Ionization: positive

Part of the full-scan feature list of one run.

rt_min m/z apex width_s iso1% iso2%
0.73 109.998 8.2e2 3 - -
0.73 112.005 3.7e2 5 - -
0.73 111.008 3.7e2 5 - -
0.73 384.926 2.9e2 4 - -
0.73 213.915 2.3e2 4 - -
0.73 140.963 1.7e2 4 - -
0.73 151.036 1.4e2 5 - -
0.73 385.921 1.4e2 4 - -
0.73 613.876 1.3e2 4 - -
0.73 610.886 1.3e2 4 - -
0.73 525.901 1.3e2 3 - -
0.73 415.878 1.3e2 4 - -
0.73 269.949 1.2e2 4 - -
0.73 611.891 1.2e2 4 - -
0.73 299.900 9.7e1 4 - -
0.74 496.905 9.5e1 4 - -
0.76 272.944 1.9e2 3 - -
0.77 258.900 4.9e2 3 - -
0.77 242.925 4.9e2 3 - -
0.77 226.952 2.8e2 2 - -
0.78 274.874 3.1e2 3 - -
0.78 190.912 1.7e2 3 - -
0.78 106.952 1.3e2 3 - -
0.79 122.924 1.3e3 3 - -
0.79 124.924 1.9e2 3 - -
0.79 196.870 2.2e2 3 - -
0.79 778.674 1.1e2 2 - -
0.81 112.895 1.3e3 2 - -
0.81 114.893 6.6e2 2 - -
0.81 181.962 2.4e2 2 - -
0.82 165.988 1.7e2 2 - -
0.83 175.119 1.5e2 2 - -
0.83 180.900 1.1e2 5 - -
0.84 104.101 5.7e2 3 - -
0.84 185.032 4.6e2 3 - -
0.84 191.041 9.7e1 4 - -
0.85 169.058 1.7e2 5 - -
0.85 130.047 4.6e2 4 11 -
0.85 170.042 1.3e2 4 - -
0.86 148.059 3.8e2 3 - -
0.86 147.075 3.2e2 4 - -
0.86 219.028 2.4e2 6 - -
0.86 104.069 2.1e2 3 - -
0.88 203.046 8.3e2 4 - -
0.88 219.026 2.4e2 6 12 -
0.88 204.058 1.2e2 5 - -
0.89 439.137 7.4e2 3 20 -
0.89 455.113 3.8e2 3 - -
0.90 293.061 4.2e2 2 - -
0.90 263.016 2.4e2 10 - -
0.91 215.050 3.2e2 2 - -
0.92 162.075 3.0e2 3 - -
0.92 276.118 2.7e2 3 - -
0.92 161.092 1.4e2 3 - -
0.93 527.151 1.5e3 3 23 -
0.93 348.067 7.3e2 2 14 -
0.93 325.110 7.3e2 3 15 -
0.93 689.206 6.2e2 2 - -
0.93 543.129 6.1e2 3 25 -
0.93 343.122 3.9e2 2 - -
0.93 335.061 3.5e2 2 - -
0.93 127.038 3.0e2 3 - -
0.93 505.177 2.3e2 2 22 -
0.93 145.049 2.1e2 3 - -
0.93 705.179 1.9e2 2 - -
0.93 503.204 1.6e2 3 - -
0.93 123.054 1.4e2 2 - -
0.93 523.184 1.4e2 3 - -
0.93 685.236 1.4e2 3 54 -
0.93 289.091 1.3e2 3 - -
0.93 1193.372 9.7e1 2 - -
0.93 136.061 9.6e1 2 - -
0.94 543.125 5.7e2 5 26 -
0.94 869.269 1.7e2 3 35 -
0.95 365.088 3.7e3 11 - -
0.95 366.099 1.4e3 9 26 -
0.95 382.079 6.4e2 7 - -
0.95 1049.333 4.4e2 3 39 -
0.95 1391.446 2.2e2 3 64 -
0.95 448.164 1.5e2 3 - -
0.95 1733.559 1.2e2 3 93 -
0.95 1734.069 1.2e2 3 - -
0.95 476.159 1.0e2 4 - -
0.96 381.069 2.8e3 9 - -
0.96 707.216 2.0e3 4 26 10
0.96 383.078 4.5e2 8 - -
0.96 723.192 2.8e2 4 31 20
0.96 460.198 8.0e2 4 20 -
0.96 247.040 5.5e2 20 - -
0.96 118.084 4.2e2 4 - -
0.96 1107.290 1.9e2 3 39 -
0.96 781.147 1.4e2 7 - -
0.96 1533.378 1.1e2 7 60 -
0.96 1512.412 1.0e2 7 - -
0.97 765.178 1.9e2 8 30 -
0.97 1169.283 1.5e2 8 49 -
0.98 827.169 2.9e2 8 - -
0.98 261.055 2.7e2 8 - -
0.98 591.114 1.7e2 3 30 -
0.98 242.991 1.3e2 4 - -
0.98 607.089 1.0e2 3 - -
0.99 227.013 3.4e2 3 - -
0.99 501.028 1.5e2 11 16 -
0.99 843.144 1.4e2 9 41 -
0.99 1191.267 1.1e2 7 - -
1.01 485.055 1.7e2 12 - -
1.22 527.156 2.7e2 4 19 -
1.32 460.204 1.6e2 5 - -
1.33 118.085 2.9e2 3 10 -
1.33 484.116 2.1e2 3 - -
1.34 348.065 8.2e2 3 - -
1.34 261.057 2.7e2 11 - -
1.34 349.074 1.5e2 5 - -
1.44 150.058 1.5e2 6 - -
1.44 133.032 1.0e2 6 - -
1.50 227.015 4.6e2 4 - -
1.50 169.013 1.8e2 4 - -
1.50 242.989 1.0e2 3 - -
1.51 129.018 1.1e2 5 - -
1.52 139.003 1.3e2 5 10 -
1.52 393.981 1.2e2 3 - -
1.53 215.015 2.8e2 4 - -
1.62 130.049 9.9e1 8 - -
1.80 123.043 3.2e2 11 11 -
1.82 643.168 3.9e2 3 28 16
1.82 322.082 3.8e2 3 27 -
1.83 330.058 2.4e2 3 - -
1.84 332.131 3.0e2 4 17 -
1.85 229.153 9.7e1 8 - -
1.86 113.034 1.0e2 4 - -
1.88 524.193 9.7e1 12 - -
1.89 613.155 9.7e2 3 28 16
1.89 182.078 5.6e2 5 14 3
1.89 165.053 4.1e2 12 15 -
1.89 136.074 2.2e2 5 15 -
1.89 308.082 1.6e2 3 - -
1.89 307.076 5.9e2 3 31 -
1.89 484.113 2.1e2 3 25 -
1.89 355.073 1.2e2 4 - -
1.89 269.160 1.0e2 3 - -
1.89 101.023 1.0e2 6 - -
1.89 130.049 9.7e1 4 - -
1.90 346.055 1.9e2 4 14 -
1.96 132.098 5.4e2 3 - -
1.96 348.069 3.3e2 3 16 -
1.99 269.107 7.3e2 3 17 -
1.99 136.059 6.0e2 4 12 -
2.05 132.097 5.9e2 3 - -
2.05 152.055 4.2e2 4 - -
2.05 284.097 2.7e2 3 18 -
2.11 346.114 1.5e2 5 - -
2.17 229.153 1.4e2 6 - -
2.19 261.145 1.3e2 4 - -
2.28 335.127 1.3e2 3 - -
2.44 305.119 1.2e2 4 - -
2.47 247.127 1.6e2 2 - -
2.55 166.071 1.0e3 2 - -
2.55 120.069 8.9e2 2 14 -
2.55 167.089 4.2e2 4 12 -
2.55 121.082 3.6e2 3 6 -
2.55 131.049 1.8e2 3 12 -
2.55 166.463 1.4e2 2 - -
2.55 103.053 1.4e2 3 - -
2.55 149.061 1.2e2 3 - -
2.55 120.781 1.1e2 2 - -
2.55 549.153 1.0e2 2 54 -
2.58 745.371 9.6e1 5 40 -
2.65 384.114 2.0e2 3 - -
2.66 203.140 1.0e2 3 - -
2.67 281.149 1.4e2 3 24 -
2.71 221.121 1.0e2 4 - -
2.74 219.132 2.8e2 3 - -
2.78 219.051 1.2e2 3 - -
2.85 219.050 1.4e2 3 8 -
2.86 203.138 1.8e2 3 - -
2.93 474.169 7.3e2 3 - -
2.93 319.136 2.1e2 4 21 -
3.05 501.121 4.4e2 3 29 8
3.09 231.172 9.8e1 4 - -
3.12 229.153 1.2e2 7 21 -
3.15 448.189 9.8e2 3 25 -
3.20 205.093 7.9e2 3 - -
3.20 206.101 1.6e2 3 - -
3.20 146.060 1.1e2 3 - -
3.22 593.197 1.3e2 4 - -
3.24 307.169 1.6e2 2 21 -
3.26 561.240 2.1e2 3 - -
3.31 338.084 1.2e2 2 - -
3.31 359.227 1.1e2 3 - -
3.34 265.156 2.1e2 3 - -
3.35 231.169 3.5e2 3 - -
3.44 449.166 1.1e2 2 - -
3.47 693.076 1.7e2 3 - -
3.56 347.132 2.7e2 2 15 -
3.59 295.130 1.5e2 5 - -
3.60 693.076 4.2e2 4 32 17
3.60 613.128 2.8e2 4 25 12
3.60 603.131 1.8e2 4 28 -
3.60 1273.219 1.0e2 2 54 -
3.61 582.151 2.7e3 3 31 7
